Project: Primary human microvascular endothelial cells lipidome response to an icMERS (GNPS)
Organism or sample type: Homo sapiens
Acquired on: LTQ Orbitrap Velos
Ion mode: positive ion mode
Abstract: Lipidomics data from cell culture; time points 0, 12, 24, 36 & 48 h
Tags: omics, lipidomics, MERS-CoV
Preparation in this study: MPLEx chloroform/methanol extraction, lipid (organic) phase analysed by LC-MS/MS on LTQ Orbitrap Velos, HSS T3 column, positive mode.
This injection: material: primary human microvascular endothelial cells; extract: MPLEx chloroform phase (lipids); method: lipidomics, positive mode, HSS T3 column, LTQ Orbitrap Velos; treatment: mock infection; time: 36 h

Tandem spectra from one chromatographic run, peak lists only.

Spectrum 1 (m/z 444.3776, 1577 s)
m/z          abundance
=========================
109.1408     114
165.1734     83
188.2157     139
221.2315     67
224.2786     191
257.2260     179
285.1736     276
286.2143     104
318.3918     227
332.2529     94
345.2967     425
360.2534     78
386.3730     71
387.3904     97
388.3466     356
389.3055     786
399.4444     179
401.4556     120
409.3389     158
426.4641     1000
427.3481     864
435.9724     86

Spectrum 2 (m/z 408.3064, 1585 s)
m/z          abundance
=========================
123.1245     112
136.0383     66
151.1561     52
220.1792     243
221.1618     966
222.2573     204
248.2610     102
249.1858     426
250.1886     944
266.1502     872
294.2064     95
334.4131     124
348.3618     69
350.3178     67
352.3267     91
362.3626     737
363.3646     204
372.3922     101
389.4210     239
390.3639     1000
391.3962     188
406.3427     453

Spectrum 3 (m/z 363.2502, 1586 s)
m/z          abundance
=========================
99.1075      282
111.0926     60
123.1101     112
137.0837     55
139.1194     63
149.0399     285
151.1446     71
165.1978     71
179.2312     53
181.1273     64
195.1930     81
205.2173     72
219.2427     63
223.2164     71
237.2982     142
247.0811     695
251.1312     523
265.3133     134
279.2551     122
293.2320     95
307.2429     329
345.3208     1000

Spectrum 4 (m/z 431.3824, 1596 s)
m/z          abundance
=========================
95.1263      50
131.1140     42
149.1597     57
163.1585     118
173.1267     287
181.2353     46
191.1447     85
193.1943     47
198.2213     91
209.1665     130
226.1886     84
227.2366     91
228.1920     298
244.1400     1000
272.1808     49
311.3389     55
375.3168     47
413.3573     189

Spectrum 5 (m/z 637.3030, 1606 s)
m/z          abundance
=========================
581.3358     1000
629.0105     388

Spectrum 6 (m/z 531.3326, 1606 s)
m/z          abundance
=========================
140.1068     201
265.1759     130
309.1604     44
377.3016     112
404.2744     92
419.1931     56
419.2990     1000
473.3968     62
475.2594     361

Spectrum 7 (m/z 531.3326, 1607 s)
m/z          abundance
=========================
404.3351     42
419.2820     1000
473.3875     75
475.3382     432
513.4160     267
514.3018     79

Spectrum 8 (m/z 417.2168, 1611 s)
m/z          abundance
=========================
319.1399     64
361.1955     1000
363.1918     78
375.1992     49
399.3416     128

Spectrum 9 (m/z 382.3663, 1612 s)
m/z          abundance
=========================
326.3454     42
336.3584     56
340.4228     116
354.3969     714
364.3378     203
365.3588     45
382.3705     1000

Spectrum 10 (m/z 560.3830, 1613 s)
m/z          abundance
=========================
419.4021     473
446.3394     44
447.4925     192
448.4769     183
453.3024     73
461.4192     57
473.2831     261
479.1906     59
497.2089     168
500.4922     52
501.3935     82
502.5056     179
503.4961     92
504.4388     83
505.4173     43
515.3030     624
516.3963     58
524.4554     136
525.4463     249
541.6752     151
542.4681     1000
543.3980     746

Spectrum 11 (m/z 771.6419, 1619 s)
m/z          abundance
=========================
195.0608     85
227.2367     67
244.2159     44
309.1972     46
433.3022     44
459.3239     117
547.4628     48
597.6768     45
599.7009     81
659.5289     93
673.5977     110
674.7242     61
692.6566     53
713.7318     44
725.8964     66
729.5672     47
736.4905     1000
745.9332     56
753.5756     186
754.4106     189
755.3690     46
762.8094     128

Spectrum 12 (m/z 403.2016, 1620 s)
m/z          abundance
=========================
217.1323     147
291.1145     64
329.1848     45
347.1408     1000
348.1402     55
357.3442     55
367.3469     42
385.3133     707

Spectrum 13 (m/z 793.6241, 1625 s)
m/z          abundance
=========================
310.3438     137
408.1771     1000
485.3922     129
506.2943     105
571.4148     112
589.6758     124
607.6647     147
608.7410     227
652.6423     105
681.8791     141
701.6821     115
714.5543     195
717.7989     128
721.5224     129
733.5897     167
735.7648     215
736.5260     110
758.5663     240
774.9698     107
775.7404     542
776.7778     527
784.6603     268

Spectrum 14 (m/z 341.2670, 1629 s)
m/z          abundance
=========================
85.1063      98
97.1113      78
117.0642     385
209.0923     86
210.7962     68
215.1748     89
219.1143     125
229.1237     452
249.3156     78
267.3224     1000
268.3020     78
269.3103     73
281.3026     765
282.3296     68
283.1726     104
285.2429     553
299.2286     968
300.0600     59
306.3026     98
312.1956     64
313.3104     204
324.3835     240

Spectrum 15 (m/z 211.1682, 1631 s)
m/z          abundance
=========================
93.0697      26
95.0849      98
97.0643      65
97.1010      34
109.1008     108
111.0800     42
119.0852     35
123.0799     23
125.0958     22
133.1006     36
134.9722     48
137.0951     36
147.1165     45
149.1322     30
151.1112     85
151.1483     39
165.1270     28
165.1636     23
175.1476     318
193.1220     34
193.1584     200
211.1705     1000

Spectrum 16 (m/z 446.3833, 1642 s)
m/z          abundance
=========================
149.1291     50
206.1725     63
226.2167     328
313.3907     50
317.1837     53
320.3067     122
345.2459     71
346.2722     229
355.3535     82
373.2202     141
383.3575     110
386.4241     67
389.4141     83
390.3224     105
391.2397     204
401.3192     115
411.3516     116
416.4780     54
428.3213     896
429.2906     1000
430.1386     214
437.9929     55

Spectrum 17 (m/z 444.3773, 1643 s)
m/z          abundance
=========================
223.2104     297
224.1305     157
255.2581     96
258.2633     91
276.2656     143
318.2822     118
332.2568     101
345.3493     555
365.4286     91
370.2991     110
371.3367     226
385.3820     107
386.4536     207
388.3195     399
398.3176     79
399.0907     82
409.3745     188
415.2835     215
416.4501     90
426.4130     1000
427.4287     750
436.0445     387

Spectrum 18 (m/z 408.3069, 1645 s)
m/z          abundance
=========================
109.1495     70
136.0372     90
151.1866     60
220.1696     144
221.1542     653
222.2110     177
249.1882     252
250.1895     545
266.1988     433
294.1891     90
306.1584     60
334.4031     120
348.3489     71
350.3184     58
352.3946     90
362.3339     558
363.2540     288
372.3257     115
389.4424     170
390.3916     1000
391.3311     244
406.2758     221

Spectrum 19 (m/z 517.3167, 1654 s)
m/z          abundance
=========================
94.9115      315
97.0998      328
99.0884      252
109.1010     555
123.0805     399
149.0585     350
213.9167     349
251.0448     806
311.2980     300
362.2022     308
363.3241     286
377.1814     423
443.2715     398
461.2782     1000
499.4649     429
505.9870     317

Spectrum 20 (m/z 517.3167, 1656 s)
m/z          abundance
=========================
377.3246     134
391.2983     103
405.4062     91
443.5159     79
454.3734     46
457.3196     81
459.2682     120
460.6674     145
461.3554     418
471.3987     63
476.6791     66
481.4862     109
482.4862     79
485.5441     42
489.5146     49
498.5402     75
499.4500     1000
500.3583     254
508.9292     43

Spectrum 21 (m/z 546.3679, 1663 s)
m/z          abundance
=========================
133.0859     145
140.9128     109
171.9463     111
177.0892     90
190.1328     93
196.1680     150
213.1780     116
271.0042     110
311.2158     109
391.3522     1000
403.1994     372
459.2694     174
487.2708     300
487.4076     192
488.4182     130
492.9479     112
522.3214     126
538.8585     125
540.1728     120

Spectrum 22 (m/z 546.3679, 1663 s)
m/z          abundance
=========================
123.1084     52
309.2553     53
351.4262     42
391.3631     509
403.3890     62
434.4625     52
458.3771     44
459.2867     256
472.3978     76
483.4015     63
487.4116     193
488.4919     98
489.7747     44
490.4409     129
501.4452     83
510.6098     73
511.3917     156
516.4199     46
527.6204     95
528.5266     505
529.4688     1000
537.8450     95

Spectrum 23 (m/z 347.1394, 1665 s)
m/z          abundance
=========================
202.1301     33
291.0771     682
347.1396     1000

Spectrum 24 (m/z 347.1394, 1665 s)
m/z          abundance
=========================
123.1076     46
165.1107     56
263.2307     44
291.0724     1000
301.3550     43
329.3034     287

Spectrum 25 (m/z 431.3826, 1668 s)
m/z          abundance
=========================
123.1517     62
149.0700     59
173.2094     190
175.2039     68
181.1192     91
191.2035     91
193.1179     65
198.1955     85
209.1722     117
226.2504     77
227.1511     142
228.1997     542
244.1039     1000
272.3287     59
305.2696     85
311.3185     58
312.2681     63
375.3306     300
385.2743     55
386.3619     64
413.3812     554
414.3763     105

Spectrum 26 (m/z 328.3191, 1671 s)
m/z          abundance
=========================
95.0849      32
97.1006      51
109.1008     35
111.1163     28
156.1743     107
212.2366     109
267.2671     64
268.2990     252
282.3151     43
298.3094     173
300.3257     110
310.3094     616
311.2932     294
328.3229     1000

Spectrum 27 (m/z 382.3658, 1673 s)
m/z          abundance
=========================
326.2795     51
340.3888     66
354.3816     848
364.3300     156
365.3103     47
382.3637     1000

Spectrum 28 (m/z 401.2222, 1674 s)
m/z          abundance
=========================
289.0974     13
311.2934     265
312.2968     71
345.1604     232
401.2225     1000

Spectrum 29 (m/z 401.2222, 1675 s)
m/z          abundance
=========================
311.2950     1000
312.3045     325
345.1131     985
346.1676     59
383.2906     244

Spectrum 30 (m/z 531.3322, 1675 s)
m/z          abundance
=========================
140.1066     200
250.1766     73
265.1761     121
309.1608     47
377.3022     132
404.2756     101
419.2988     1000
446.3592     63
473.3930     60
475.2590     306

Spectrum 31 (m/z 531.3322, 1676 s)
m/z          abundance
=========================
250.1872     40
377.4537     46
419.3177     1000
446.3831     95
473.4462     67
475.2505     508
513.4160     319
514.2933     61

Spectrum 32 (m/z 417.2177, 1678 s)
m/z          abundance
=========================
319.1107     47
361.1720     1000
363.1517     89
375.2661     78
399.3142     166

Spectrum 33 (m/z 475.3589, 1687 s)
m/z          abundance
=========================
418.3708     97
419.2659     325
458.3399     1000

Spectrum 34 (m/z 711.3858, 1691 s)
m/z          abundance
=========================
384.3853     56
427.2913     70
511.5907     61
539.4917     77
579.5247     110
598.9461     68
599.6019     209
610.6077     139
612.4706     60
613.6030     113
637.4767     134
651.5584     182
653.4980     1000
654.7815     109
655.4299     371
674.7309     152
675.5817     151
676.5556     77
679.5828     63
693.6816     465
694.5302     496
702.9009     62

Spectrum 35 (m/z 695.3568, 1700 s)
m/z          abundance
=========================
102.1273     1000
184.0728     73
311.2933     262
312.2971     271

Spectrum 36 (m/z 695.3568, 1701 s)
m/z          abundance
=========================
311.2873     271
338.4030     66
447.3728     74
565.4260     90
579.4278     74
580.7205     104
582.9337     75
583.5615     98
593.4288     123
594.5088     201
607.3829     65
608.5671     141
621.6426     92
635.4886     240
637.4292     343
639.4781     262
659.6266     142
660.5398     123
676.4847     102
677.4910     916
678.5274     1000
680.7156     61

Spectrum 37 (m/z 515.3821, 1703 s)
m/z          abundance
=========================
403.2024     129
441.2535     278
459.2647     1000
497.3166     42

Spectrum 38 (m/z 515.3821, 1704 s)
m/z          abundance
=========================
403.3203     154
441.2416     203
459.2763     1000
496.6793     50
497.4144     270
498.3155     44

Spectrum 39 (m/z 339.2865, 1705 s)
m/z          abundance
=========================
95.1006      119
97.1040      69
109.0846     94
135.1146     52
137.0753     79
151.1608     59
153.1051     46
177.2248     49
179.2097     48
191.1412     44
225.2018     49
237.2338     43
247.2216     53
267.2211     94
279.2547     44
283.3122     117
303.3404     341
321.3217     1000
322.3547     101

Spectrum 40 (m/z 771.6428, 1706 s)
m/z          abundance
=========================
104.9276     42
120.9657     94
168.1826     55
181.0812     52
184.0731     238
195.0023     1000
231.7686     44
236.1485     54
313.2729     105
323.9537     57
339.2883     164
420.9269     47
433.2324     163
459.2492     155
577.5178     220
749.8604     50

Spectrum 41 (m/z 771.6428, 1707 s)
m/z          abundance
=========================
195.0468     112
284.2412     89
433.2973     135
459.2332     223
487.3711     70
585.5605     58
630.0709     62
659.5709     169
660.6005     57
669.5439     52
673.6322     127
692.8103     133
700.1257     57
711.5313     90
713.5708     92
726.5292     76
727.5477     59
736.5234     1000
737.7657     53
753.5858     444
754.4896     272
762.3218     68

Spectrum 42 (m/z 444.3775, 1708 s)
m/z          abundance
=========================
91.9738      320
109.1011     401
128.0546     341
188.1293     323
300.3251     1000
309.6635     342
329.8031     328
388.2080     861
398.2391     378
426.4277     544

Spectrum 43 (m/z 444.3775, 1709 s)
m/z          abundance
=========================
192.9989     78
205.0441     82
223.2416     292
224.1272     219
257.1887     106
282.0303     89
285.3027     126
300.2588     254
318.0898     194
345.2985     80
360.3259     91
370.3955     143
371.3183     158
381.2625     80
386.3594     203
388.3038     711
399.3679     180
408.3098     160
409.3274     181
412.4647     106
426.3530     1000
427.3857     855

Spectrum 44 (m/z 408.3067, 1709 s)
m/z          abundance
=========================
109.0605     78
123.0924     98
136.0504     100
183.0528     106
220.1732     274
221.1563     738
222.2360     254
249.1656     291
250.1915     731
266.1838     402
278.1826     123
294.1752     248
295.1940     328
296.0928     437
334.3260     109
348.4215     70
352.3122     136
362.3337     637
363.2255     124
372.2755     86
390.3991     1000
391.2567     224

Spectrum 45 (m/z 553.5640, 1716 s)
m/z          abundance
=========================
104.1064     387
105.1097     100
184.0728     1000
185.0768     229
270.2778     97
284.2938     525
441.2160     45
535.3967     97

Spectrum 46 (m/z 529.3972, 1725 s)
m/z          abundance
=========================
123.1438     46
293.2098     62
301.0952     56
371.2806     58
399.2368     60
407.3985     84
417.4023     78
441.3616     54
442.3650     86
450.4464     48
455.5105     101
466.3491     70
469.4994     60
471.3951     113
473.3344     490
483.5459     52
493.3811     52
494.4780     95
501.5749     55
511.4523     1000
512.3309     247
520.6339     127

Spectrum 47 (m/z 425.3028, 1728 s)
m/z          abundance
=========================
140.0992     176
141.1419     142
195.1467     82
211.1296     146
267.1965     466
271.2225     87
303.2304     151
313.1684     68
321.2097     135
323.2639     1000
341.3232     64
350.4106     40
351.3855     49
369.2490     918
379.2963     46
381.3261     311
389.3814     43
397.3058     166
407.3808     493
408.3521     53

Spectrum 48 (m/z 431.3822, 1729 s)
m/z          abundance
=========================
163.1691     135
173.1541     238
175.1808     70
181.1918     95
191.1781     71
193.1755     79
198.2300     138
209.2102     114
211.1677     62
226.2464     90
227.2231     151
228.2227     585
243.2394     62
244.1950     1000
272.3185     69
375.2255     79
413.4268     126

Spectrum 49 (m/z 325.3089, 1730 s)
m/z          abundance
=========================
95.0849      196
97.1005      182
99.0800      49
109.1007     273
111.1164     186
121.1006     88
123.1164     215
125.0953     65
125.1320     71
135.0804     48
135.1165     78
137.1320     125
139.1112     57
149.1321     124
151.1477     111
163.1477     76
167.1429     63
177.1635     50
191.1794     65
289.2886     109
307.2981     211
325.3053     1000

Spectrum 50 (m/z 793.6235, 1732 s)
m/z          abundance
=========================
221.2110     102
250.2305     79
266.2695     94
408.3130     1000
449.2593     58
513.3112     54
574.3961     72
598.4054     56
607.5696     53
608.6240     188
652.6169     61
707.2807     74
732.9454     58
733.5515     71
735.7291     185
742.7985     56
750.7341     83
758.5079     78
761.7960     100
773.4512     131
775.6916     291
776.6788     179

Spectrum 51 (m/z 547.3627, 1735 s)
m/z          abundance
=========================
391.3665     116
392.4585     103
393.3571     45
445.4875     51
473.4437     73
484.4703     42
487.5490     221
489.5120     291
491.3589     114
501.3944     56
503.4893     50
511.4403     135
529.4734     1000
530.4283     330

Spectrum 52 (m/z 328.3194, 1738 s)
m/z          abundance
=========================
95.0851      81
97.1008      59
109.1009     57
111.1165     32
123.1164     44
156.1745     94
212.2368     85
267.2678     53
282.3148     43
298.3098     108
300.3251     72
310.3099     432
311.2938     600
328.3225     1000

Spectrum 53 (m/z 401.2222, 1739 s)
m/z          abundance
=========================
233.2352     57
311.3334     280
345.1928     1000
346.2275     76
355.2720     54
382.3994     43
383.3285     328
384.4076     40

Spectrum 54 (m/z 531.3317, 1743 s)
m/z          abundance
=========================
264.2405     51
377.3215     64
401.3544     71
419.4017     111
446.3990     229
457.3778     55
473.4171     106
475.2740     1000
485.5427     56
495.4275     54
496.4856     44
512.9263     77
513.5427     622
514.4501     89

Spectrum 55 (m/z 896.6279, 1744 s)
m/z          abundance
=========================
199.0944     588
227.1601     1000
255.2281     292
487.3683     53
878.8154     86
879.6541     354

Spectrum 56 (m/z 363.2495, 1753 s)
m/z          abundance
=========================
139.0398     18
247.1493     20
251.1502     338
307.1240     63
345.2595     90
363.2527     1000

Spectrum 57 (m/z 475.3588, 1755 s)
m/z          abundance
=========================
109.1008     53
195.1374     585
196.1409     413
325.3092     305
326.3130     179
362.1588     157
363.1619     260
417.3697     54
418.2206     304
419.2236     1000

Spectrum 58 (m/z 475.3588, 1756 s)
m/z          abundance
=========================
418.2500     68
419.2439     319
457.3461     113
458.3183     1000

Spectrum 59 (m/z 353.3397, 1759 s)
m/z          abundance
=========================
95.0850      260
97.1007      289
109.1008     419
111.1163     353
121.1007     129
123.1165     475
125.1317     138
127.1113     96
135.1168     110
137.1322     267
139.1112     79
149.1321     174
151.1478     348
163.1481     115
165.1635     121
177.1632     90
191.1790     206
233.2260     83
317.3192     108
335.2936     93
335.3289     232
353.3358     1000

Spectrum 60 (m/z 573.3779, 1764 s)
m/z          abundance
=========================
299.2349     70
334.3024     72
419.3195     90
425.2891     98
426.3988     107
445.4216     73
461.4534     455
485.4646     118
499.4054     80
510.5323     70
513.3979     157
515.3643     266
517.4056     229
526.8436     81
531.3244     65
535.5196     73
537.5920     161
538.3880     112
554.5379     210
555.4866     1000
556.4623     312
564.4844     571

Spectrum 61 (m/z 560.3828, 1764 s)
m/z          abundance
=========================
140.1430     109
347.1394     229
403.2021     1000
421.3996     57
448.4109     54
459.2646     341
515.3258     43

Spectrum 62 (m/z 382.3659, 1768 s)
m/z          abundance
=========================
340.3999     58
354.4357     1000
364.3728     127
365.3643     50

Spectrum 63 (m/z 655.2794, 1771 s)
m/z          abundance
=========================
94.0768      44
95.0854      80
123.0411     63
125.8521     52
219.0221     42
257.9789     41
281.2397     57
311.2931     878
312.2970     1000
313.1176     86
347.1299     54
369.1818     100
465.4880     51
486.4216     79
523.4243     88
541.4410     46
543.1937     199
599.2505     149
